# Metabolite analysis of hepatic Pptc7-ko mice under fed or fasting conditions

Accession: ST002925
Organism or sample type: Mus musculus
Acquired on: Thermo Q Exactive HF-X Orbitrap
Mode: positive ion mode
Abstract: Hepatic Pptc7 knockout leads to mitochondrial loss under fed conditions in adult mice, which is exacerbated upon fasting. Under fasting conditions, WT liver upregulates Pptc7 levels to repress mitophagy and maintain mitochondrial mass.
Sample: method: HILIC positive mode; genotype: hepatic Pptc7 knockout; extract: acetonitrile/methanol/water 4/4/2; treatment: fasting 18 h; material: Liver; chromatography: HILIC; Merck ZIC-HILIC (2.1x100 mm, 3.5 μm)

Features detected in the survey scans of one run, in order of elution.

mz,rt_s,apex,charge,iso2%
214.253,188,3.2e5,-,-
175.152,188,2.8e5,-,-
124.087,189,2.6e6,-,-
173.067,189,9.6e5,-,-
874.563,189,8.9e5,1,22
258.108,189,4.8e5,-,-
254.247,189,3.0e5,-,-
346.331,189,9.1e5,1,-
160.025,189,5.6e5,-,-
256.263,189,3.8e5,-,-
551.249,189,3.5e5,-,-
213.115,189,3.4e5,-,-
801.496,189,3.2e5,-,-
139.052,189,2.9e5,-,-
587.370,189,2.7e5,-,-
104.993,190,2.7e6,-,-
112.051,190,9.4e5,-,-
139.914,190,1.7e6,-,-
214.141,190,1.5e6,1,-
936.719,190,6.0e5,1,-
201.057,190,4.1e5,-,-
138.043,192,3.5e6,-,-
130.159,192,2.7e6,-,-
174.149,192,2.5e6,-,-
79.990,192,2.2e6,-,-
181.009,192,5.9e5,-,-
214.216,192,5.7e5,-,-
98.072,192,5.7e5,-,-
854.565,192,3.7e5,-,-
110.035,192,2.8e5,-,-
273.084,193,2.6e6,1,-
799.489,193,1.9e6,1,-
821.473,193,1.5e6,1,14
295.066,193,1.4e6,1,-
652.337,193,7.9e5,1,-
156.138,193,5.6e5,-,-
136.654,193,5.5e5,-,-
137.440,193,5.4e5,-,-
275.389,193,3.0e5,-,-
272.258,193,6.9e5,1,-
332.315,193,6.6e5,1,-
856.580,193,3.2e5,1,-
446.399,194,3.4e5,-,-
858.524,195,2.8e5,-,-
250.104,196,1.5e6,1,-
137.150,196,7.9e5,-,-
260.258,196,3.1e5,-,-
812.514,199,3.7e5,1,-
114.091,200,6.4e5,-,-
234.077,200,3.8e5,-,-
449.233,201,2.9e5,-,-
107.967,201,1.7e6,-,-
113.035,202,3.3e5,-,-
136.048,203,2.9e6,-,-
190.053,203,3.0e5,-,-
113.987,204,2.7e5,-,-
130.086,205,2.0e6,1,-
114.091,205,7.0e5,-,-
333.334,205,5.0e5,-,-
192.944,205,4.3e5,-,-
913.528,205,3.8e5,-,-
212.095,206,9.8e5,1,-
136.048,206,3.1e6,-,-
98.072,206,7.1e5,-,-
282.191,207,2.6e5,-,-
114.091,211,8.1e5,-,-
709.514,212,4.1e5,1,-
136.048,213,3.2e6,-,-
79.990,213,2.4e6,-,-
155.093,213,4.8e5,-,-
528.270,213,2.9e6,1,-
377.145,213,1.3e6,1,-
115.063,213,9.2e5,-,-
399.127,213,4.3e5,-,-
177.074,213,4.1e5,-,-
227.125,214,2.3e6,1,-
290.268,214,1.8e6,1,-
489.318,214,5.0e5,-,-
799.510,214,4.1e5,-,-
152.022,216,4.7e5,-,-
86.097,216,1.1e6,-,-
104.107,216,9.8e5,-,-
205.097,217,3.8e5,-,-
286.310,218,6.7e5,-,-
359.236,218,4.9e5,-,-
166.072,220,2.2e6,-,-
114.091,220,9.7e5,-,-
460.269,221,3.3e5,-,-
123.055,222,2.0e6,-,-
112.087,222,1.6e6,-,-
694.495,222,6.4e5,1,-
270.315,222,4.3e5,1,-
142.086,222,4.0e5,-,-
152.070,222,4.1e5,-,-
114.091,223,1.1e6,-,-
176.074,223,3.3e5,-,-
258.279,225,2.3e6,1,-
119.060,225,7.8e5,-,-
220.218,225,2.8e5,-,-
104.993,227,2.8e6,-,-
275.075,227,4.2e5,-,-
123.941,227,1.6e6,-,-
282.279,227,8.8e5,-,-
481.280,227,8.3e5,-,-
94.065,227,6.1e5,-,-
211.922,227,3.7e5,-,-
293.895,227,3.5e5,-,-
300.289,228,6.6e5,1,-
208.918,228,4.5e5,-,-
224.892,228,3.6e5,-,-
889.526,228,3.1e5,1,-
119.060,229,1.4e6,-,-
236.117,229,3.0e5,-,-
211.916,229,1.3e6,-,-
212.318,229,1.1e6,-,-
77.039,229,2.9e5,-,-
194.067,231,6.3e5,-,-
198.043,231,3.0e5,-,-
86.097,231,1.2e6,-,-
104.107,231,1.0e6,-,-
71.061,231,7.8e5,-,-
112.087,232,1.7e6,-,-
242.284,232,7.7e5,-,-
107.967,232,2.0e6,-,-
440.373,232,5.1e5,1,-
93.057,232,3.4e5,-,-
211.955,232,2.7e5,-,-
271.092,233,1.6e6,1,-
197.004,233,3.5e5,-,-
148.993,234,1.7e6,-,-
94.065,234,1.2e6,-,-
293.074,234,3.9e5,-,-
119.060,234,2.2e6,-,-
627.325,234,5.0e5,-,-
137.046,236,2.4e6,-,-
587.369,236,1.8e6,1,8
262.237,236,1.8e6,1,-
195.091,236,1.7e6,1,-
123.941,236,1.4e6,-,-
94.065,236,1.3e6,-,-
114.092,236,1.1e6,1,-
438.357,236,9.8e5,1,-
226.097,236,7.7e5,-,-
486.224,236,7.4e5,1,-
216.049,236,2.7e5,-,-
118.065,236,1.7e6,1,11
212.318,236,1.4e6,1,-
211.110,236,6.5e5,-,-
77.039,236,5.9e5,-,-
93.057,237,3.7e5,-,-
124.087,238,2.8e6,-,-
212.876,238,7.9e5,-,-
211.364,238,7.8e5,-,-
412.341,238,5.6e5,1,-
626.321,238,1.3e6,-,-
183.185,238,3.0e5,-,-
212.279,238,2.8e5,-,-
446.399,239,5.3e5,-,-
81.045,239,1.2e6,-,-
98.072,239,7.4e5,-,-
410.326,241,5.5e5,1,-
104.107,242,9.4e5,-,-
211.921,242,5.1e5,-,-
408.310,242,3.5e5,-,-
153.040,243,1.9e6,-,-
384.310,243,1.4e6,1,-
214.252,244,3.1e6,1,-
631.122,244,7.6e5,1,-
386.326,244,5.0e5,1,-
175.022,244,4.4e5,-,-
277.922,245,2.8e5,-,-
382.295,246,8.3e5,1,-
539.284,246,6.6e5,1,-
150.076,246,4.1e5,-,-
126.066,249,7.1e5,-,-
432.383,249,6.6e5,1,-
272.258,249,6.2e5,1,-
358.295,249,5.9e5,1,-
107.967,250,1.7e6,-,-
129.077,250,4.3e5,-,-
356.279,251,1.2e6,1,-
368.352,255,4.4e5,1,-
112.087,257,2.4e6,-,-
330.263,257,4.2e5,1,-
186.221,258,5.0e5,-,-
226.082,259,7.6e5,-,-
248.168,259,3.6e5,-,-
328.248,260,1.3e6,-,-
342.336,260,3.9e5,-,-
170.190,261,3.2e5,-,-
298.162,265,8.1e5,-,-
554.254,265,3.3e5,-,-
818.567,265,3.0e5,-,-
353.186,266,1.9e6,1,-
560.262,266,1.1e6,-,-
774.532,266,1.0e6,1,-
498.288,266,7.5e5,-,-
517.302,266,3.3e5,-,-
276.180,267,5.2e5,-,-
192.149,267,4.7e5,-,-
217.191,269,9.0e5,1,-
302.232,269,2.9e5,-,-
157.170,269,3.5e5,-,-
166.097,270,5.1e5,-,-
228.232,271,8.8e5,1,-
516.298,273,1.2e6,-,-
480.277,273,2.9e6,-,-
538.280,273,2.1e6,-,-
164.056,273,8.0e5,-,-
228.268,273,7.9e5,-,-
182.190,273,5.1e5,-,-
820.583,273,3.3e5,1,-
561.265,273,3.1e5,-,-
149.018,276,8.2e5,-,-
130.255,276,3.2e5,-,-
793.607,277,1.3e6,-,-
132.166,277,3.5e5,-,-
123.055,279,2.2e6,-,-
505.410,279,6.2e5,1,-
792.604,279,2.4e6,-,-
794.610,279,4.9e5,1,-
202.216,279,4.9e5,-,-
333.200,279,4.0e5,-,-
131.156,279,3.8e5,-,-
165.924,282,2.9e5,-,-
74.097,282,9.0e5,-,-
200.237,284,3.0e6,1,-
282.279,284,1.9e6,1,-
300.289,284,1.8e6,1,-
312.325,284,3.4e5,-,-
314.341,284,3.4e5,-,-
126.895,284,2.9e5,-,-
124.897,285,3.0e5,-,-
274.201,287,3.8e5,-,-
167.922,287,3.2e5,-,-
750.518,287,3.3e5,-,-
270.315,288,7.0e5,1,-
798.506,290,7.2e5,-,-
298.274,291,3.9e5,-,-
280.263,291,3.9e5,-,-
286.310,294,1.2e6,1,-
175.126,294,4.9e5,-,-
238.180,294,4.8e5,-,-
172.206,298,5.5e5,-,-
242.284,298,6.0e5,1,-
143.081,298,3.2e5,-,-
162.058,304,4.8e5,-,-
155.154,304,3.9e5,-,-
258.279,305,3.1e6,1,-
214.253,309,3.5e5,-,-
211.996,310,1.7e6,-,-
190.014,311,3.2e5,-,-
253.022,311,3.1e5,-,-
227.970,313,6.2e5,-,-
298.114,313,5.9e5,-,-
695.498,313,5.6e5,-,-
528.452,313,4.2e5,1,-
799.510,313,3.7e5,-,-
727.465,313,3.2e5,-,-
166.072,313,3.1e5,-,-
446.253,314,3.9e5,-,-
296.973,315,3.4e5,-,-
166.097,319,4.4e5,-,-
892.693,320,1.0e6,1,23
246.170,320,4.5e5,-,-
270.242,320,4.1e5,-,-
97.076,321,6.8e5,-,-
186.221,323,7.0e5,-,-
364.284,327,6.6e5,-,-
210.133,327,3.5e6,-,-
317.189,328,1.3e6,1,-
694.495,328,1.1e6,-,-
460.268,328,5.7e5,-,-
776.512,328,4.9e5,-,-
152.056,328,3.3e5,-,-
211.137,330,3.3e5,-,-
176.037,331,5.3e5,-,-
502.436,332,9.7e5,1,-
81.045,334,1.3e6,-,-
98.072,334,6.9e5,-,-
113.071,334,5.9e5,-,-
166.097,334,4.1e5,-,-
84.081,337,8.6e5,-,-
202.216,339,2.6e6,1,-
864.662,340,2.7e5,1,-
192.159,349,2.0e6,-,-
107.967,349,1.3e6,-,-
709.514,349,8.1e5,-,-
250.079,349,3.5e5,-,-
777.515,349,2.7e5,-,-
228.097,349,9.3e5,1,-
890.542,349,3.7e5,1,-
148.060,353,6.1e5,-,-
113.054,353,2.7e5,-,-
446.398,356,3.9e5,1,-
98.072,358,5.3e5,-,-
178.134,358,2.6e5,-,-
776.556,359,6.3e5,-,-
463.270,359,3.9e5,-,-
289.248,360,4.7e5,-,-
708.511,361,1.7e6,-,-
102.092,361,4.6e5,-,-
374.362,361,4.1e5,-,-
533.325,362,1.1e6,-,-
112.087,366,1.5e6,-,-
210.087,367,2.7e5,-,-
777.560,367,2.9e5,1,-
750.543,368,7.2e5,1,-
360.347,371,3.4e5,-,-
462.266,373,1.2e6,-,-
338.341,373,3.6e5,-,-
748.526,373,1.9e6,1,-
289.256,373,7.5e5,-,-
534.328,373,3.6e5,-,-
433.241,373,3.1e5,-,-
174.185,374,2.0e6,1,-
112.087,375,1.5e6,-,-
752.558,375,6.6e5,1,-
770.508,375,2.7e5,-,-
138.102,378,6.0e5,-,-
347.334,378,3.0e5,-,-
139.914,378,1.7e6,-,-
167.129,378,3.2e5,-,-
724.526,379,1.8e6,1,-
746.508,379,3.1e5,-,-
614.483,379,2.8e5,-,-
171.149,380,2.3e6,-,-
432.237,380,1.2e6,-,-
346.331,380,1.0e6,-,-
482.404,380,4.5e5,-,-
194.154,380,1.3e6,-,-
813.521,380,1.1e6,-,-
98.072,380,5.8e5,-,-
123.055,383,1.9e6,-,-
144.077,383,2.9e5,-,-
812.518,384,2.2e6,-,-
448.414,384,3.9e5,1,-
830.506,384,3.1e5,-,-
828.492,385,4.2e5,-,-
726.535,385,2.6e5,-,-
98.072,385,6.4e5,-,-
682.485,385,4.4e5,-,-
123.055,386,1.9e6,-,-
104.993,387,3.5e6,-,-
79.990,387,2.6e6,-,-
332.315,387,1.5e6,1,-
432.383,387,6.4e5,-,-
123.941,387,1.2e6,-,-
188.164,388,4.7e5,-,-
570.457,389,3.8e5,-,-
681.482,390,1.7e6,-,-
814.533,390,1.7e6,1,26
526.431,390,4.4e5,-,-
625.517,390,1.2e6,-,-
649.518,390,9.4e5,1,-
651.533,390,8.8e5,1,16
607.390,390,7.1e5,-,-
810.504,390,5.9e5,-,-
284.098,390,4.3e5,-,-
468.389,390,3.0e5,-,-
79.990,391,2.0e6,-,-
104.107,392,1.6e6,-,-
114.066,393,2.0e6,-,-
804.489,393,3.6e5,-,-
795.567,394,6.5e5,-,-
626.521,394,5.6e5,-,-
785.496,395,3.1e5,-,-
130.159,395,1.6e6,-,-
319.303,395,1.0e6,-,-
162.149,395,4.2e5,-,-
166.097,395,2.6e5,-,-
802.476,396,1.8e6,1,-
808.487,396,5.9e5,-,-
621.487,396,3.2e5,1,-
79.990,398,2.3e6,-,-
608.394,399,3.3e5,-,-
362.326,400,6.1e5,1,-
205.943,400,3.3e5,-,-
809.489,400,3.4e5,-,-
104.107,401,1.7e6,1,-
784.491,401,5.5e5,-,-
750.506,401,3.7e5,1,-
100.051,401,3.1e5,-,-
599.502,402,2.4e6,1,-
721.506,402,1.7e6,-,-
760.491,402,7.4e5,1,-
778.476,402,6.5e5,1,-
597.487,402,3.3e5,1,-
434.399,402,5.4e5,1,-
254.117,402,3.3e5,-,-
247.093,402,3.0e5,-,-
114.066,403,2.1e6,-,-
177.138,403,8.2e5,-,-
124.087,403,3.2e6,-,-
98.072,403,6.4e5,-,-
144.982,405,1.3e6,-,-
330.336,405,6.4e5,-,-
104.107,406,1.7e6,-,-
126.066,406,3.2e5,-,-
258.108,406,2.7e5,-,-
